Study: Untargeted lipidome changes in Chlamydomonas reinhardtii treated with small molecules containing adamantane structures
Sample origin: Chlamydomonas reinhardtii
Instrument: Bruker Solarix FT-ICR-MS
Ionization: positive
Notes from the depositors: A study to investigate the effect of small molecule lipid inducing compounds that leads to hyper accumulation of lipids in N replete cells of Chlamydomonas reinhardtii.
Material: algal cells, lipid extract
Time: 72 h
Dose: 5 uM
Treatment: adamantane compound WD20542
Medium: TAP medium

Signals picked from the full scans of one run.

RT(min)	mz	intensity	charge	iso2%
40.59	645.227	2.0e6	-	-
40.64	1940.443	4.6e6	-	-
40.65	1932.078	5.1e6	-	-
40.68	738.579	2.0e6	-	-
40.69	1936.291	5.7e6	-	-
40.69	1944.697	2.9e6	-	-
40.71	645.684	2.5e6	-	-
40.74	1940.445	4.4e6	-	-
40.76	645.199	1.9e6	-	-
40.81	1923.778	2.8e6	-	-
40.82	1932.077	5.2e6	-	-
40.87	645.701	1.9e6	-	-
40.89	1940.430	4.5e6	-	-
40.93	1944.652	2.8e6	-	-
40.94	645.772	2.2e6	-	-
40.95	646.171	2.1e6	-	-
40.95	645.247	1.9e6	-	-
41.04	1944.678	2.9e6	-	-
41.13	1936.283	5.7e6	-	-
41.14	646.260	2.0e6	-	-
41.15	1932.108	5.1e6	-	-
41.18	1940.475	4.5e6	-	-
41.18	1944.691	2.9e6	-	-
41.23	1923.815	2.9e6	-	-
41.30	1940.447	4.5e6	-	-
41.37	1944.636	2.9e6	-	-
41.39	645.907	2.8e6	-	-
41.48	1936.235	5.8e6	-	-
41.48	1940.426	4.6e6	-	-
41.48	1923.767	2.9e6	-	-
41.49	646.379	2.0e6	-	-
41.59	1923.792	2.9e6	-	-
41.59	645.917	2.3e6	-	-
41.60	645.487	1.9e6	-	-
41.64	1936.268	5.7e6	-	-
41.64	1932.093	5.2e6	-	-
41.67	1940.459	4.5e6	-	-
41.67	645.933	3.0e6	-	-
41.67	645.469	2.2e6	-	-
41.68	1927.938	4.3e6	-	-
41.77	645.854	2.7e6	-	-
41.79	646.320	2.2e6	-	-
41.80	764.504	2.0e6	-	-
41.86	1923.815	2.8e6	-	-
41.89	1944.669	2.8e6	-	-
41.95	1932.089	5.1e6	-	-
41.98	645.540	2.0e6	-	-
42.10	646.063	2.3e6	-	-
42.20	645.845	2.4e6	-	-
42.24	646.336	2.1e6	-	-
42.43	1936.333	5.7e6	-	-
42.52	645.368	2.1e6	-	-
42.52	646.300	2.0e6	-	-
42.56	645.828	2.4e6	-	-
42.60	1932.135	5.2e6	-	-
42.65	646.236	1.9e6	-	-
42.68	645.723	2.7e6	-	-
42.68	645.258	2.0e6	-	-
42.76	645.806	2.5e6	-	-
42.79	645.856	2.2e6	-	-
42.80	1927.933	4.2e6	-	-
42.82	646.380	2.0e6	-	-
42.84	1944.659	2.8e6	-	-
42.84	646.557	1.9e6	-	-
42.86	1936.289	5.9e6	-	-
42.92	1923.843	3.0e6	-	-
42.96	1940.481	4.6e6	-	-
42.96	1927.981	4.3e6	-	-
43.08	646.028	2.2e6	-	-
43.10	1936.277	5.8e6	-	-
43.10	1940.467	4.6e6	-	-
43.12	645.517	1.9e6	-	-
43.19	645.541	2.0e6	-	-
43.20	1932.098	5.2e6	-	-
43.20	646.010	2.5e6	-	-
43.20	646.476	2.1e6	-	-
43.26	645.574	2.1e6	-	-
43.27	1927.949	4.1e6	-	-
43.27	646.096	2.5e6	-	-
43.28	646.040	2.7e6	-	-
43.29	1932.150	5.3e6	-	-
43.31	1940.502	4.5e6	-	-
43.34	1923.845	2.9e6	-	-
43.41	1936.332	6.0e6	-	-
43.41	645.576	1.9e6	-	-
43.42	646.002	2.0e6	-	-
43.50	1928.007	4.1e6	-	-
43.53	645.669	2.2e6	-	-
43.54	1944.748	2.9e6	-	-
43.59	1923.883	2.9e6	-	-
43.59	646.086	2.9e6	-	-
43.82	645.966	2.1e6	-	-
43.83	1936.385	5.6e6	-	-
43.83	1940.577	4.7e6	-	-
43.85	1944.788	2.9e6	-	-
43.91	1928.056	4.2e6	-	-
43.92	1932.212	5.2e6	-	-
43.95	646.108	2.0e6	-	-
44.05	1944.727	3.0e6	-	-
44.09	1940.515	4.6e6	-	-
44.14	1936.324	5.8e6	-	-
44.14	1923.858	3.1e6	-	-
44.15	1936.368	5.8e6	-	-
44.18	1923.890	2.8e6	-	-
44.20	1944.770	2.9e6	-	-
44.24	646.056	2.3e6	-	-
44.38	1932.197	5.3e6	-	-
44.38	1940.557	4.7e6	-	-
44.38	1928.028	4.4e6	-	-
44.39	1923.909	2.9e6	-	-
44.41	646.036	1.9e6	-	-
44.45	1936.356	5.7e6	-	-
44.45	1923.885	2.9e6	-	-
44.46	646.082	2.3e6	-	-
44.52	646.054	2.6e6	-	-
44.52	646.520	2.0e6	-	-
44.59	1932.228	5.2e6	-	-
44.59	1940.595	4.6e6	-	-
44.63	646.487	1.9e6	-	-
44.66	1923.935	2.8e6	-	-
44.76	1940.541	4.5e6	-	-
44.77	1944.747	2.9e6	-	-
44.88	1928.014	4.1e6	-	-
44.90	1936.348	5.8e6	-	-
44.93	1932.174	5.1e6	-	-
45.00	1928.056	4.1e6	-	-
45.01	1923.918	2.8e6	-	-
45.02	645.814	2.2e6	-	-
45.07	1928.012	4.3e6	-	-
45.07	645.759	2.7e6	-	-
45.08	646.188	2.1e6	-	-
45.11	1923.885	2.9e6	-	-
45.12	1936.352	5.8e6	-	-
45.12	1940.542	4.7e6	-	-
45.13	1932.181	5.2e6	-	-
45.13	1944.752	2.9e6	-	-
45.18	1923.860	2.9e6	-	-
45.21	645.844	2.6e6	-	-
45.24	1936.328	5.7e6	-	-
45.25	645.738	2.6e6	-	-
45.39	1927.973	4.2e6	-	-
45.39	1944.709	2.8e6	-	-
45.45	645.829	2.0e6	-	-
45.47	1932.135	5.1e6	-	-
45.55	1936.303	5.7e6	-	-
45.59	1940.496	4.5e6	-	-
45.59	1923.836	2.9e6	-	-
45.62	646.326	2.2e6	-	-
45.62	645.397	2.1e6	-	-
45.63	645.780	2.7e6	-	-
45.68	1932.091	5.1e6	-	-
45.68	1940.458	4.5e6	-	-
45.68	1923.797	2.9e6	-	-
45.74	1927.934	4.1e6	-	-
45.74	1944.669	2.8e6	-	-
45.74	645.875	1.9e6	-	-
45.77	1936.265	5.7e6	-	-
45.77	645.893	2.8e6	-	-
45.83	1923.764	2.9e6	-	-
45.84	1927.901	4.3e6	-	-
45.89	1932.083	5.4e6	-	-
45.92	645.810	3.0e6	-	-
45.94	645.839	2.6e6	2	-
45.95	1923.796	2.8e6	-	-
45.96	1944.669	2.8e6	-	-
46.03	1940.476	4.5e6	-	-
46.12	1923.812	2.8e6	-	-
46.19	1940.502	4.4e6	-	-
46.20	1927.980	4.1e6	-	-
46.22	1932.146	5.0e6	-	-
46.27	1927.935	4.2e6	-	-
46.29	1940.459	4.4e6	-	-
46.31	1936.267	5.6e6	-	-
46.35	1944.671	2.8e6	-	-
46.35	1923.796	2.8e6	-	-
46.37	1932.092	5.0e6	-	-
46.39	646.043	2.1e6	-	-
46.44	645.626	2.5e6	-	-
46.49	645.602	2.6e6	-	-
46.49	645.136	1.9e6	-	-
46.51	1944.665	2.9e6	-	-
46.51	645.564	2.7e6	2	-
46.51	646.031	2.0e6	-	-
46.51	645.102	2.0e6	-	-
46.53	1927.920	4.1e6	-	-
46.53	1923.778	2.9e6	-	-
46.58	645.577	2.1e6	-	-
46.59	1944.646	2.8e6	-	-
46.61	645.617	2.5e6	-	-
46.65	1940.445	4.4e6	-	-
46.67	645.591	2.8e6	-	-
46.84	1936.249	5.6e6	-	-
46.85	1927.919	4.3e6	-	-
46.86	1923.784	2.9e6	-	-
46.91	645.512	2.5e6	-	-
46.94	645.635	2.4e6	-	-
47.00	645.538	1.9e6	-	-
47.02	1932.110	5.2e6	-	-
47.04	645.602	2.4e6	-	-
47.07	1923.826	2.8e6	-	-
47.09	1940.486	4.4e6	-	-
47.10	1936.295	5.6e6	-	-
47.11	1927.946	4.4e6	-	-
47.22	1940.462	4.6e6	-	-
47.23	646.113	1.9e6	-	-
47.25	1944.673	2.9e6	-	-
47.25	645.147	2.1e6	-	-
47.32	646.041	2.3e6	-	-
47.32	645.111	2.0e6	-	-
47.35	1936.270	5.6e6	-	-
47.35	1923.810	2.9e6	-	-
47.35	645.531	2.2e6	-	-
47.53	646.035	1.9e6	-	-
47.57	1944.698	2.8e6	-	-
47.62	1936.299	5.7e6	-	-
47.69	1923.830	2.8e6	-	-
47.80	1932.118	5.2e6	-	-
47.81	645.534	2.6e6	-	-
47.81	646.001	2.0e6	-	-
47.88	1928.015	4.0e6	-	-
47.88	645.573	2.0e6	-	-
47.89	1936.346	5.6e6	-	-
47.98	1932.136	5.1e6	-	-
47.98	1940.494	4.7e6	-	-
48.00	1927.969	4.2e6	-	-
48.22	645.783	2.4e6	-	-
48.37	646.024	2.1e6	-	-
48.38	1932.154	5.1e6	-	-
48.39	646.474	2.2e6	-	-
48.59	1923.858	3.0e6	-	-
48.60	646.072	2.4e6	-	-
48.70	1940.518	4.5e6	-	-
48.70	646.063	2.4e6	-	-
48.74	1944.730	2.9e6	-	-
48.84	646.027	2.2e6	-	-
48.88	1936.325	5.8e6	-	-
48.95	1944.746	3.0e6	-	-
49.04	1927.989	4.1e6	-	-
49.07	1932.145	5.1e6	-	-
49.07	1944.716	3.0e6	-	-
49.13	1923.838	2.8e6	-	-
49.16	646.048	2.9e6	-	-
49.19	646.119	2.6e6	-	-
49.19	646.586	2.0e6	-	-
49.23	646.058	2.3e6	-	-
49.23	646.534	2.0e6	-	-
49.27	1923.830	3.0e6	-	-
49.36	646.067	2.5e6	-	-
49.36	646.532	2.0e6	-	-
49.42	1927.992	4.3e6	-	-
49.44	646.005	2.5e6	-	-
49.44	645.540	2.0e6	-	-
49.44	646.471	1.9e6	-	-
49.46	1936.355	5.5e6	-	-
49.46	645.560	2.0e6	-	-
49.47	1932.150	5.3e6	-	-
49.50	1936.327	5.8e6	-	-
49.50	1940.517	4.6e6	-	-
49.50	1923.854	2.8e6	-	-
49.50	1944.731	2.8e6	-	-
49.51	646.417	2.0e6	-	-
49.55	1928.033	4.2e6	-	-
49.57	1940.556	4.5e6	-	-
49.60	646.229	2.4e6	-	-
49.64	1923.894	3.0e6	-	-
49.71	1936.368	5.8e6	-	-
49.78	1932.188	5.2e6	-	-
49.78	646.189	2.4e6	-	-
49.82	1944.768	2.9e6	-	-
49.93	646.037	2.8e6	-	-
49.93	646.504	2.2e6	-	-
49.93	645.572	2.1e6	-	-
49.99	1936.371	5.7e6	-	-
50.14	645.201	2.0e6	-	-
50.16	1940.564	4.6e6	-	-
50.16	1928.040	4.2e6	-	-
50.25	645.694	2.9e6	-	-
50.26	1940.596	4.5e6	-	-
50.28	645.741	2.7e6	-	-
50.31	1923.932	2.8e6	-	-
50.32	1928.071	4.2e6	-	-
50.35	1936.402	5.6e6	-	-
50.47	645.301	2.0e6	-	-
50.49	1936.383	6.0e6	-	-
50.56	645.767	2.5e6	-	-
50.58	645.220	2.0e6	-	-
50.62	645.738	1.9e6	-	-
50.74	1944.788	2.9e6	-	-
50.95	645.672	2.4e6	-	-
50.95	646.137	1.9e6	-	-
50.97	1944.764	2.9e6	-	-
50.97	645.232	2.1e6	-	-
50.97	646.163	2.1e6	-	-
51.06	764.019	2.0e6	-	-
51.08	1940.550	4.6e6	-	-
51.09	1932.178	5.3e6	-	-
51.10	1932.204	5.0e6	-	-
51.23	1928.049	4.2e6	-	-
51.24	1940.573	4.4e6	-	-
51.31	645.586	2.5e6	-	-
51.38	645.545	2.7e6	-	-
51.42	1923.904	2.9e6	-	-
51.45	1944.752	2.8e6	-	-
51.47	1932.168	5.0e6	-	-
51.48	1928.015	4.1e6	-	-
51.55	645.601	2.4e6	-	-
51.59	1927.973	4.2e6	-	-
51.72	645.212	2.1e6	-	-
51.74	646.115	2.2e6	-	-
51.79	645.664	2.4e6	-	-
51.80	1936.307	5.7e6	-	-
51.88	645.626	1.9e6	-	-
51.89	1932.133	5.0e6	-	-
51.90	1940.499	4.5e6	-	-
51.99	1936.275	5.5e6	-	-
52.02	1927.955	4.1e6	-	-
52.03	1923.834	2.9e6	-	-
52.17	1936.285	5.6e6	-	-
52.19	645.722	2.8e6	-	-
52.19	645.256	2.2e6	-	-
52.30	1932.111	5.1e6	-	-
52.31	645.751	2.6e6	-	-
52.32	646.175	2.2e6	-	-
52.38	1932.090	5.3e6	-	-
52.51	1944.677	2.9e6	-	-
52.54	646.227	1.9e6	-	-
52.59	645.799	2.5e6	-	-
52.60	1927.961	4.1e6	-	-
52.62	646.258	2.3e6	-	-
52.68	645.706	2.3e6	-	-
52.68	646.173	1.9e6	-	-
52.70	1936.290	5.6e6	-	-
52.72	1932.116	5.1e6	-	-
52.76	1940.484	4.5e6	-	-
52.80	1932.074	5.1e6	-	-
52.80	1940.440	4.7e6	-	-
52.83	1944.649	2.9e6	-	-
52.89	645.762	2.1e6	-	-
52.90	1944.685	2.8e6	-	-
52.95	1940.474	4.6e6	-	-
53.01	645.778	2.1e6	2	-
53.10	1923.816	3.0e6	-	-
53.12	1940.495	4.6e6	-	-
53.14	1936.329	5.6e6	-	-
53.17	1923.858	2.7e6	-	-
53.29	1923.814	2.9e6	-	-
53.41	1940.481	4.6e6	-	-
53.41	1927.953	4.3e6	-	-
53.44	645.564	2.2e6	-	-
53.48	1944.688	2.9e6	-	-
53.52	1932.124	5.0e6	-	-
53.53	646.064	2.7e6	-	-
53.53	645.598	2.1e6	-	-
53.56	1936.283	5.8e6	-	-
53.61	646.086	2.5e6	-	-
53.65	1932.122	5.0e6	-	-
53.70	1940.466	4.5e6	-	-
53.73	1923.804	2.9e6	-	-
53.77	1944.676	2.8e6	-	-
53.96	1944.701	2.9e6	-	-
54.00	1923.829	2.9e6	-	-
54.00	646.597	2.1e6	-	-
54.04	646.122	2.8e6	-	-
54.14	1932.131	5.3e6	-	-
54.14	1940.499	4.5e6	-	-
54.15	1936.334	5.7e6	-	-
54.17	1923.865	2.8e6	-	-
54.20	1936.313	5.7e6	-	-
54.21	1944.739	2.8e6	-	-
54.24	646.440	2.3e6	-	-
54.24	645.508	2.1e6	-	-
54.25	1944.718	2.8e6	-	-
54.25	645.976	2.2e6	-	-
54.40	1927.995	4.1e6	-	-
54.40	646.377	2.0e6	-	-
54.44	645.993	2.1e6	-	-
54.48	1923.847	2.9e6	-	-
54.50	1932.153	5.1e6	-	-
54.52	645.904	2.8e6	-	-
54.52	646.370	1.9e6	-	-
54.61	645.888	2.5e6	-	-
54.65	1923.773	3.0e6	-	-
54.67	1944.650	2.8e6	-	-
54.67	646.530	2.4e6	-	-
54.69	1927.912	4.2e6	-	-
54.77	646.028	2.6e6	-	-
54.77	645.562	1.9e6	-	-
54.77	646.494	1.9e6	-	-
54.78	646.569	2.1e6	-	-
54.82	1936.280	5.8e6	-	-
54.83	1944.681	2.8e6	-	-
54.98	646.136	2.9e6	-	-
54.98	646.603	2.3e6	-	-
54.98	645.669	2.2e6	-	-
54.99	1923.808	2.9e6	-	-
55.03	646.166	2.6e6	-	-
55.06	1932.105	5.1e6	-	-
55.06	646.082	2.1e6	-	-
55.12	1927.982	4.2e6	-	-
55.14	1936.315	5.6e6	-	-
